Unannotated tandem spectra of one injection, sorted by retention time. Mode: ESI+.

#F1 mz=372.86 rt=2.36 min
354.123 100
355.153 65
340.112 63
366.062 61
342.347 60
361.893 53
358.111 46
320.690 44
222.096 41
370.102 41

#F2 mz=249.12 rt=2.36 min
163.131 100
239.854 92
205.226 89
237.141 85
219.045 72
231.107 64
146.992 64
234.243 62
202.866 50
196.923 49

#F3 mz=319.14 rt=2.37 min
175.858 100
309.752 82
186.167 58
288.803 46
308.779 42
259.192 40
264.252 37
313.117 36
280.718 35
297.234 34

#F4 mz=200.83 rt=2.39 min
173.044 100
107.848 47
182.091 42
183.215 36
176.044 31
171.938 29
190.890 29
162.827 24
119.129 18
106.104 15

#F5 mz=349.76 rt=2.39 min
330.220 100
331.240 93
332.139 62
333.907 56
306.795 51
289.356 49
340.982 48
319.864 48
292.746 44
302.730 42

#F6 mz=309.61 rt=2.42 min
166.071 100
300.213 82
291.212 46
116.106 46
292.332 45
295.823 44
232.009 36
301.258 36
192.131 34
294.799 34

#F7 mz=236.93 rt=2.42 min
193.221 100
231.203 90
219.150 71
223.057 71
165.962 67
209.116 48
144.183 45
234.298 31
132.972 22
216.916 22

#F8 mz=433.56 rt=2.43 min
414.296 100
415.297 84
409.420 84
361.152 67
352.714 41
387.171 39
375.837 36
405.160 36
395.867 32
287.995 31

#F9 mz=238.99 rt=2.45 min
220.882 100
137.129 52
179.179 51
234.011 30
223.925 26
211.070 24
195.845 24
218.872 24
191.108 14
190.077 11

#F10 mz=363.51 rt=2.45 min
345.124 100
344.247 78
303.219 36
341.714 32
347.768 31
353.909 31
335.359 27
327.378 27
305.154 22
218.800 20

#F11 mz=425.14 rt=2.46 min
406.164 100
407.071 66
392.222 62
374.100 55
230.030 29
375.416 23
393.288 14
248.105 14
387.890 12
360.770 10

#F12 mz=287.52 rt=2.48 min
129.935 100
228.147 42
189.234 12
116.037 11
209.853 9
84.096 7
269.093 6
184.127 6
181.079 5
181.894 3

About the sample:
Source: Okeania lorea
Mass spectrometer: LTQ Advantage Max spectrometer
Study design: Cyanobacterial samples identified as Okeania lorea were analysed by LC-MS/MS for GNPS molecular networking.
Method: LTQ Advantage Max
Project: Cyanobacteria, Okeania lorea
Accession: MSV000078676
